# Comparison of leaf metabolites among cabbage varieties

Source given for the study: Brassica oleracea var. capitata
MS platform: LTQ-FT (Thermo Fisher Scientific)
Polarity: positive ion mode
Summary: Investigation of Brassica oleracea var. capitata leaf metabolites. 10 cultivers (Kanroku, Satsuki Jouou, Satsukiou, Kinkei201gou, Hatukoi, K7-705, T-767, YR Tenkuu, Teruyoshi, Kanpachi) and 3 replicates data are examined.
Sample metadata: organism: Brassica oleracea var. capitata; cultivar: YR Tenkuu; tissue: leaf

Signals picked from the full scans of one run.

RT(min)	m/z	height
16.59	142.097	9.1e3
16.62	355.094	1.1e4
16.62	215.848	8.5e3
16.62	1101.735	6.1e3
16.65	810.398	4.0e4
16.68	811.918	3.3e4
16.68	540.593	6.1e3
16.76	539.623	1.2e4
16.80	235.176	4.1e4
16.80	380.037	1.1e4
16.80	269.811	8.5e3
16.80	308.000	8.4e3
16.83	610.305	8.0e3
16.83	811.348	4.5e3
16.86	810.436	1.6e4
16.86	551.853	1.6e4
16.86	1123.602	8.2e3
16.89	541.281	1.2e4
16.89	143.118	7.8e3
16.93	382.029	1.6e4
16.98	495.114	9.8e3
16.98	493.116	7.8e3
17.01	300.201	4.1e4
17.07	376.223	1.8e4
17.07	249.206	1.7e4
17.07	1495.769	1.6e4
17.07	381.026	8.0e3
17.10	205.099	2.3e4
17.10	382.029	1.6e4
17.10	610.295	1.1e4
17.13	246.119	4.0e4
17.13	370.113	3.9e4
17.13	573.201	2.2e4
17.13	224.185	1.5e4
17.13	308.000	1.4e4
17.13	818.913	1.1e4
17.16	142.097	8.7e3
17.20	555.052	2.9e4
17.23	897.129	4.1e4
17.23	1034.444	3.5e4
17.23	249.206	2.6e4
17.23	198.185	1.8e4
17.23	948.209	1.5e4
17.23	931.160	1.4e4
17.26	466.107	3.4e4
17.26	1101.620	1.9e4
17.26	690.299	1.6e4
17.26	914.103	1.6e4
17.26	834.155	1.4e4
17.26	1101.768	7.9e3
17.30	483.106	2.2e4
17.30	1074.368	1.5e4
17.30	1495.764	1.4e4
17.30	834.182	1.1e4
17.30	369.094	7.7e3
17.33	379.042	8.7e3
17.36	551.351	2.2e4
17.39	469.352	2.1e4
17.39	294.263	9.9e3
17.39	143.118	8.3e3
17.44	224.185	1.6e4
17.47	1119.768	5.5e3
17.51	266.232	4.2e4
17.51	382.029	1.6e4
17.51	420.150	1.6e4
17.51	380.036	1.4e4
17.51	1121.731	1.1e4
17.54	549.180	3.3e4
17.54	351.170	7.7e3
17.54	1123.600	6.3e3
17.57	351.163	3.2e4
17.57	381.035	2.6e4
17.57	351.158	2.3e4
17.57	566.198	1.8e4
17.57	294.263	1.2e4
17.60	319.150	1.2e4
17.63	1124.680	4.2e4
17.63	381.176	2.0e4
17.63	224.185	1.4e4
17.63	493.116	9.7e3
17.68	290.150	3.9e4
17.68	381.035	2.2e4
17.68	380.041	8.3e3
17.71	249.206	1.6e4
17.74	434.201	2.4e4
17.74	876.210	1.0e4
17.77	376.042	3.6e4
17.77	811.878	8.9e3
17.81	610.273	1.8e4
17.81	382.029	1.7e4
17.81	609.233	5.7e3
17.84	224.185	1.7e4
17.84	1125.683	1.3e4
17.84	818.396	7.6e3
17.84	381.027	5.4e3
17.89	1139.651	1.5e4
17.92	549.181	3.3e4
17.92	359.744	9.3e3
17.92	612.290	9.2e3
17.92	224.012	5.4e3
17.95	551.852	1.7e4
17.95	249.206	1.4e4
17.95	359.752	1.1e4
17.95	531.152	7.7e3
17.95	810.452	7.7e3
17.99	269.813	1.0e4
18.02	818.913	1.5e4
18.02	195.087	1.2e4
18.02	1118.764	6.7e3
18.05	1146.752	1.8e4
18.05	224.185	1.3e4
18.05	142.097	1.0e4
18.05	540.593	3.9e3
18.10	380.036	1.2e4
18.10	810.955	5.6e3
18.13	404.152	2.8e4
18.13	198.185	1.1e4
18.13	1104.707	9.6e3
18.16	249.206	1.6e4
18.16	267.236	8.2e3
18.19	551.351	2.3e4
18.19	625.275	1.7e4
18.19	207.159	7.1e3
18.19	376.021	6.1e3
18.22	386.041	1.6e4
18.25	453.143	3.8e4
18.25	465.703	2.9e4
18.25	1121.730	1.2e4
18.25	223.529	6.7e3
18.33	224.185	1.7e4
18.33	694.235	1.3e4
18.36	356.134	3.5e4
18.36	540.593	5.9e3
18.41	378.039	3.9e4
18.41	493.117	1.4e4
18.41	811.902	1.3e4
18.41	613.211	6.3e3
18.44	441.099	2.6e4
18.44	249.206	1.6e4
18.44	223.532	1.0e4
18.47	391.284	1.3e4
18.47	195.087	1.2e4
18.47	834.907	7.4e3
18.47	252.217	5.9e3
18.53	387.127	2.7e4
18.53	811.439	6.9e3
18.57	381.035	2.7e4
18.57	381.025	6.7e3
18.60	369.117	2.3e4
18.60	1118.764	9.4e3
18.64	609.234	8.5e3
18.69	1123.600	7.1e3
18.72	991.203	3.8e4
18.72	574.024	2.1e4
18.72	479.064	1.4e4
18.75	374.144	3.9e4
18.75	877.144	2.4e4
18.75	501.060	1.4e4
18.75	198.185	1.2e4
18.75	877.220	9.2e3
18.78	348.166	2.1e4
18.78	1049.950	1.8e4
18.78	172.133	8.4e3
18.78	532.998	7.9e3
18.81	378.018	6.0e3
18.84	541.280	1.5e4
18.84	143.118	9.1e3
18.87	142.097	1.0e4
18.92	610.304	8.5e3
18.95	551.351	2.6e4
18.95	457.114	2.2e4
18.95	249.206	1.9e4
18.95	369.118	1.7e4
18.95	387.118	1.6e4
18.98	332.170	3.7e4
18.98	613.103	2.8e4
18.98	224.185	1.5e4
18.98	294.264	1.3e4
18.98	308.000	1.2e4
18.98	143.118	7.2e3
19.02	328.084	1.7e4
19.02	282.279	8.4e3
19.05	382.029	1.6e4
19.05	1495.756	1.5e4
19.05	332.164	1.4e4
19.05	324.207	1.1e4
19.08	811.901	9.9e3
19.08	223.533	8.9e3
19.11	540.593	6.0e3
19.20	239.211	1.0e4
19.20	811.878	6.0e3
19.23	540.946	4.1e4
19.23	432.280	3.8e4
19.23	198.185	1.2e4
19.26	693.223	3.0e4
19.26	609.235	6.6e3
19.29	570.218	2.0e4
19.32	310.162	2.0e4
19.35	404.151	4.2e4
19.35	995.401	2.8e4
